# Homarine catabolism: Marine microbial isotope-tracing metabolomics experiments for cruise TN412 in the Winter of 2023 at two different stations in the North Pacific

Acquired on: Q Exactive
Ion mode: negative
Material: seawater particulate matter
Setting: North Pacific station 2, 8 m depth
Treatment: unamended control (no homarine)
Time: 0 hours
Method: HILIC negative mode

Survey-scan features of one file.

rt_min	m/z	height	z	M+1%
11.35	152.947	7.3e4	-	-
11.35	176.825	6.3e4	-	-
11.35	166.927	4.9e4	-	-
11.35	208.940	4.8e4	-	-
11.36	74.961	3.9e4	-	-
11.40	156.000	5.5e4	-	-
11.41	71.013	1.8e5	-	-
11.41	122.035	1.6e5	-	-
11.43	166.054	2.9e5	-	-
11.43	193.973	3.9e4	-	-
11.43	212.017	3.9e4	-	-
11.46	85.028	1.7e5	-	-
11.46	61.027	5.0e4	-	-
11.46	94.003	4.9e4	-	-
11.48	82.040	2.4e5	-	-
11.48	66.008	2.2e5	-	-
11.48	138.066	1.4e5	-	-
11.48	189.078	1.2e5	-	-
11.48	144.056	1.1e5	-	-
11.48	115.039	7.8e4	-	-
11.48	200.094	6.5e4	-	-
11.48	210.078	5.7e4	-	-
11.48	138.030	5.2e4	-	-
11.48	225.089	5.1e4	-	-
11.48	61.005	5.1e4	-	-
11.48	151.062	4.8e4	-	-
11.48	162.078	4.3e4	-	-
11.48	148.062	4.1e4	-	-
11.49	76.990	3.6e5	-	-
11.49	146.035	6.5e4	-	-
11.49	207.953	3.8e4	-	-
11.51	118.040	2.6e5	-	-
11.51	171.067	2.6e5	-	-
11.51	115.075	1.7e5	-	-
11.51	121.040	1.1e5	-	-
11.51	156.056	6.4e4	-	-
11.51	243.099	6.4e4	-	-
11.51	133.059	6.2e4	-	-
11.51	203.093	4.6e4	-	-
11.51	151.039	4.5e4	-	-
11.51	115.029	4.1e4	-	-
11.52	126.002	1.0e5	-	-
11.54	110.043	6.2e4	-	-
11.54	164.046	4.7e4	-	-
11.54	135.030	4.7e4	-	-
11.56	113.034	4.5e4	-	-
11.56	164.082	3.8e4	-	-
11.57	79.956	1.0e5	-	-
11.59	95.975	1.6e5	-	-
11.59	88.039	1.1e5	-	-
11.60	61.017	3.8e5	-	-
11.60	130.027	5.5e4	-	-
11.62	171.006	2.6e5	-	-
11.62	318.096	1.8e5	-	-
11.63	61.036	7.3e4	-	-
11.65	256.095	7.5e4	-	-
11.65	197.021	6.4e4	-	-
11.65	321.050	4.4e4	-	-
11.67	77.968	7.5e4	-	-
11.67	78.958	3.9e4	-	-
11.68	154.946	2.6e5	-	-
11.68	170.996	4.6e4	-	-
11.68	116.949	3.8e4	-	-
11.70	96.976	2.5e5	-	-
11.70	210.931	6.9e4	-	-
11.70	194.905	5.3e4	-	-
11.70	173.957	5.1e4	-	-
11.71	208.934	2.1e5	-	-
11.71	61.115	1.2e5	-	-
11.71	192.951	5.7e4	-	-
11.71	135.960	3.8e4	-	-
11.73	95.979	3.7e5	-	-
11.73	117.018	1.1e5	-	-
11.73	78.966	8.0e4	-	-
11.74	71.013	3.9e5	-	-
11.74	134.960	2.0e5	-	-
11.74	96.984	7.2e4	-	-
11.74	150.937	4.5e4	-	-
11.76	163.062	4.0e5	-	-
11.76	131.035	4.0e5	-	-
11.76	134.035	3.7e5	-	-
11.76	82.029	3.5e5	-	-
11.76	122.035	3.2e5	-	-
11.76	66.008	3.1e5	-	-
11.76	157.051	2.9e5	-	-
11.76	95.024	2.6e5	-	-
11.76	107.024	2.6e5	-	-
11.76	175.062	2.4e5	-	-
11.76	147.067	2.2e5	-	-
11.76	93.008	2.1e5	-	-
11.76	186.078	2.0e5	-	-
11.76	110.035	2.0e5	-	-
11.76	65.997	1.9e5	-	-
11.76	108.019	1.8e5	-	-
11.76	138.066	1.8e5	-	-
11.76	189.078	1.7e5	-	-
11.76	116.024	1.6e5	-	-
11.76	149.046	1.6e5	-	-
11.76	121.040	1.6e5	-	-
11.76	162.066	1.6e5	-	-
11.76	144.056	1.6e5	-	-
11.76	111.019	1.4e5	-	-
11.76	177.078	1.3e5	-	-
11.76	125.035	1.3e5	-	-
11.76	198.078	1.2e5	-	-
11.76	172.062	1.2e5	-	-
11.76	99.019	1.2e5	-	-
11.76	173.083	1.2e5	-	-
11.76	108.056	1.2e5	-	-
11.76	187.062	1.2e5	-	-
11.76	133.040	1.1e5	-	-
11.76	137.035	1.1e5	-	-
11.76	84.019	1.0e5	-	-
11.76	96.056	1.0e5	-	-
11.76	161.046	9.9e4	-	-
11.76	161.083	9.8e4	-	-
11.76	160.051	9.5e4	-	-
11.76	120.019	9.3e4	-	-
11.76	152.046	9.0e4	-	-
11.76	134.071	8.5e4	-	-
11.76	166.061	8.4e4	-	-
11.76	140.046	7.7e4	-	-
11.76	162.078	7.2e4	-	-
11.76	158.046	7.2e4	-	-
11.76	137.046	7.1e4	-	-
11.76	185.083	7.0e4	-	-
11.76	210.078	6.9e4	-	-
11.76	183.067	6.7e4	-	-
11.76	139.050	6.5e4	-	-
11.76	174.067	6.2e4	-	-
11.76	225.089	6.1e4	-	-
11.76	178.062	6.0e4	-	-
11.76	160.062	6.0e4	-	-
11.76	150.030	6.0e4	-	-
11.76	98.035	5.9e4	-	-
11.76	110.024	5.7e4	-	-
11.76	142.040	5.3e4	-	-
11.76	151.062	5.2e4	-	-
11.76	138.030	5.0e4	-	-
11.76	191.057	5.0e4	-	-
11.76	174.078	5.0e4	-	-
11.76	146.054	5.0e4	-	-
11.76	147.030	4.7e4	-	-
11.76	203.093	4.7e4	-	-
11.76	204.088	4.5e4	-	-
11.76	112.039	4.4e4	-	-
11.79	212.235	5.8e4	-	-
11.81	211.912	5.6e4	-	-
11.82	61.001	2.6e5	-	-
11.82	61.017	2.4e5	-	-
11.82	61.027	6.4e4	-	-
11.82	280.104	5.3e4	-	-
11.85	61.036	5.1e4	-	-
11.87	211.037	7.5e4	-	-
11.89	145.061	1.7e5	-	-
11.93	331.115	4.3e4	-	-
11.96	131.045	8.1e4	-	-
12.00	61.002	8.0e4	-	-
12.03	256.947	5.2e4	-	-
12.04	174.066	4.3e4	-	-
12.04	225.089	4.0e4	-	-
12.06	185.083	5.7e4	-	-
12.06	228.089	4.4e4	-	-
12.06	158.046	4.0e4	-	-
12.09	170.833	1.0e5	-	-
12.09	61.027	6.0e4	-	-
12.12	166.022	9.2e4	-	-
12.18	222.930	4.4e4	-	-
12.18	207.953	4.0e4	-	-
12.20	341.109	1.9e5	1	14
12.23	61.017	2.7e5	-	-
12.25	173.046	6.9e4	-	-
12.25	164.082	3.8e4	-	-
12.25	212.236	3.8e4	-	-
12.26	122.035	2.5e5	-	-
12.26	107.037	5.0e4	-	-
12.26	160.062	4.9e4	-	-
12.26	151.062	4.8e4	-	-
12.26	104.024	4.6e4	-	-
12.26	138.030	4.3e4	-	-
12.26	162.078	4.2e4	-	-
12.26	94.040	3.9e4	-	-
12.26	142.040	3.8e4	-	-
12.28	61.003	7.2e4	-	-
12.30	174.940	1.0e5	-	-
12.30	61.036	4.8e4	-	-
12.30	193.972	4.1e4	-	-
12.31	61.017	3.7e5	-	-
12.31	208.950	5.3e4	-	-
12.31	104.034	5.2e4	-	-
12.31	154.061	4.0e4	-	-
12.33	65.997	1.9e5	-	-
12.33	61.004	5.2e4	-	-
12.34	346.056	8.3e4	-	-
12.34	198.956	4.8e4	-	-
12.36	87.044	1.9e5	-	-
12.38	212.017	4.2e4	-	-
12.41	211.912	5.7e4	-	-
12.42	169.051	4.7e4	-	-
12.44	74.024	2.1e5	-	-
12.46	61.001	2.7e5	-	-
12.46	214.048	1.3e5	-	-
12.47	188.056	5.9e4	-	-
12.49	121.040	1.4e5	-	-
12.49	93.008	1.4e5	-	-
12.49	94.003	6.0e4	-	-
12.49	79.029	5.9e4	-	-
12.49	151.050	5.0e4	-	-
12.49	94.040	4.9e4	-	-
12.49	142.040	3.9e4	-	-
12.50	250.922	4.3e4	-	-
12.54	61.027	6.6e4	-	-
12.54	147.030	3.8e4	-	-
12.55	170.996	5.8e4	-	-
12.55	272.054	4.1e4	-	-
12.57	128.034	4.0e5	-	-
12.57	141.001	8.9e4	-	-
12.58	120.056	3.8e5	-	-
12.58	61.115	1.5e5	-	-
12.58	191.057	5.4e4	-	-
12.58	317.985	5.2e4	-	-
12.58	204.088	5.0e4	-	-
12.58	72.008	4.2e4	-	-
12.60	124.051	1.7e5	-	-
12.60	201.078	8.4e4	-	-
12.60	355.049	4.7e4	-	-
12.61	186.025	4.0e5	-	-
12.61	202.003	1.0e5	-	-
12.61	61.036	7.7e4	-	-
12.61	302.007	5.8e4	-	-
12.61	61.037	5.2e4	-	-
12.61	226.018	4.8e4	-	-
12.63	116.927	1.1e5	-	-
12.63	168.027	7.4e4	-	-
12.63	188.023	7.2e4	-	-
12.64	244.016	1.3e5	-	-
12.64	259.994	7.3e4	-	-
12.64	315.069	6.8e4	-	-
12.64	61.027	5.8e4	-	-
12.64	246.014	4.4e4	-	-
12.66	283.264	9.0e4	-	-
12.66	187.026	4.5e4	-	-
12.66	148.112	4.3e4	-	-
12.67	131.035	3.4e5	-	-
12.67	90.009	2.2e5	-	-
12.67	61.001	2.2e5	-	-
12.67	147.067	2.1e5	-	-
12.67	189.078	1.5e5	-	-
12.67	183.067	8.1e4	-	-
12.67	194.997	4.1e4	-	-
12.69	118.040	3.0e5	-	-
12.69	123.055	2.6e5	-	-
12.69	175.062	2.4e5	-	-
12.69	144.056	1.8e5	-	-
12.69	186.078	1.7e5	-	-
12.69	177.078	1.5e5	-	-
12.69	172.062	1.3e5	-	-
12.69	198.078	1.3e5	-	-
12.69	119.024	1.2e5	-	-
12.69	146.035	1.2e5	-	-
12.69	161.082	8.2e4	-	-
12.69	191.093	6.9e4	-	-
12.69	158.046	5.7e4	-	-
12.69	95.060	5.6e4	-	-
12.69	94.004	5.6e4	-	-
12.69	193.073	5.4e4	-	-
12.69	169.051	5.2e4	-	-
12.69	158.072	4.8e4	-	-
12.69	117.045	4.2e4	-	-
12.69	159.030	3.8e4	-	-
12.69	180.077	3.8e4	-	-
12.73	82.040	4.1e5	-	-
12.73	133.051	2.8e5	-	-
12.73	66.008	2.8e5	-	-
12.73	150.066	2.8e5	-	-
12.73	110.035	2.5e5	-	-
12.73	138.066	1.5e5	-	-
12.73	134.071	1.2e5	-	-
12.73	135.030	7.3e4	-	-
12.73	203.093	5.0e4	-	-
12.73	205.073	4.3e4	-	-
12.73	176.057	4.2e4	-	-
12.73	112.039	4.2e4	-	-
12.73	122.071	4.0e4	-	-
12.75	148.051	3.8e5	-	-
12.75	82.029	3.8e5	-	-
12.75	122.035	3.0e5	-	-
12.75	124.051	2.1e5	-	-
12.75	121.040	1.6e5	-	-
12.75	160.051	1.5e5	-	-
12.75	76.987	1.5e5	-	-
12.75	125.035	1.2e5	-	-
12.75	135.055	1.1e5	-	-
12.75	339.024	8.2e4	-	-
12.75	200.094	7.0e4	-	-
12.75	108.039	6.3e4	-	-
12.75	225.089	6.1e4	-	-
12.75	158.035	6.0e4	-	-
12.75	98.035	5.9e4	-	-
12.75	110.024	5.7e4	-	-
12.75	76.003	5.5e4	-	-
12.75	178.061	5.5e4	-	-
12.75	115.029	5.3e4	-	-
12.75	146.054	5.0e4	-	-
12.75	176.082	4.8e4	-	-
12.75	78.958	4.2e4	-	-
12.75	78.966	3.9e4	-	-
12.77	93.008	1.6e5	-	-
12.77	116.024	1.2e5	-	-
12.77	92.049	1.1e5	-	-
12.77	156.056	8.1e4	-	-
12.77	228.089	7.0e4	-	-
12.77	181.014	6.6e4	-	-
12.77	188.057	5.5e4	-	-
12.77	211.073	5.1e4	-	-
12.77	142.040	5.0e4	-	-
12.77	117.020	4.5e4	-	-
12.77	143.035	4.2e4	-	-
12.78	138.030	5.3e4	-	-
12.80	61.017	3.8e5	-	-
12.80	95.979	1.3e5	-	-
12.80	61.005	5.4e4	-	-
12.80	84.027	4.1e4	-	-
12.80	101.034	3.8e4	-	-
12.83	137.046	4.9e4	-	-
12.83	115.014	3.8e4	-	-
12.86	88.039	6.2e4	-	-
12.86	84.044	4.5e4	-	-
12.87	172.010	5.4e4	-	-
12.89	132.029	3.1e5	-	-
12.92	61.017	3.4e5	-	-
12.92	212.235	4.2e4	-	-
12.93	214.082	1.2e5	-	-
12.93	162.030	3.9e4	-	-
12.95	101.060	1.3e5	-	-
12.95	193.973	4.1e4	-	-
12.97	61.001	2.3e5	-	-
12.98	61.027	6.9e4	-	-
12.98	135.970	4.0e4	-	-
13.00	112.984	3.8e4	-	-
13.03	91.021	1.8e5	-	-
13.04	131.035	3.8e5	-	-
13.04	159.067	2.6e5	-	-
13.04	107.043	2.5e5	-	-
13.04	124.051	1.9e5	-	-
13.04	93.008	1.7e5	-	-
13.04	98.024	1.4e5	-	-
13.04	214.080	1.3e5	-	-
13.04	84.019	7.5e4	-	-
13.04	216.089	7.3e4	-	-
13.04	185.083	6.9e4	-	-
13.04	225.089	6.7e4	-	-
13.04	174.078	6.3e4	-	-
13.04	203.093	5.9e4	-	-
13.04	158.046	5.5e4	-	-
13.04	196.062	5.3e4	-	-
13.04	127.050	5.0e4	-	-
13.04	272.924	4.0e4	-	-
13.06	162.067	1.7e5	-	-
13.06	174.067	8.1e4	-	-
13.06	176.082	6.2e4	-	-
13.06	211.912	5.9e4	-	-
13.06	115.029	5.5e4	-	-
13.06	76.003	5.5e4	-	-
13.06	151.062	4.8e4	-	-
13.06	148.062	4.8e4	-	-
13.06	212.235	3.9e4	-	-
13.09	61.017	3.5e5	-	-
13.10	188.057	5.4e4	-	-
13.10	72.008	5.1e4	-	-
13.12	171.006	6.9e4	-	-
13.14	156.000	6.2e4	-	-
13.14	155.036	6.2e4	-	-
13.14	95.060	4.3e4	-	-
13.15	61.027	6.6e4	-	-
13.17	91.021	1.6e5	-	-
13.17	210.059	8.5e4	-	-
13.17	119.060	7.6e4	-	-
13.17	61.027	6.5e4	-	-
13.17	112.039	4.6e4	-	-
13.17	137.046	4.5e4	-	-
13.17	73.016	3.9e4	-	-
13.18	76.990	4.1e5	-	-
13.18	210.078	7.7e4	-	-
13.18	150.030	5.9e4	-	-
13.18	61.004	5.0e4	-	-
13.18	147.055	4.7e4	-	-
13.18	178.062	4.7e4	-	-
13.18	84.044	3.9e4	-	-
13.23	264.911	4.3e4	-	-
13.24	271.901	4.2e4	-	-
13.26	212.017	4.0e4	-	-
13.27	147.029	1.4e5	-	-
13.27	165.019	9.4e4	-	-
13.29	193.972	3.8e4	-	-
13.31	76.987	2.0e5	-	-
13.37	191.975	1.1e5	-	-
13.37	323.029	4.1e4	-	-
13.37	264.412	4.0e4	-	-
13.43	276.989	4.3e4	-	-
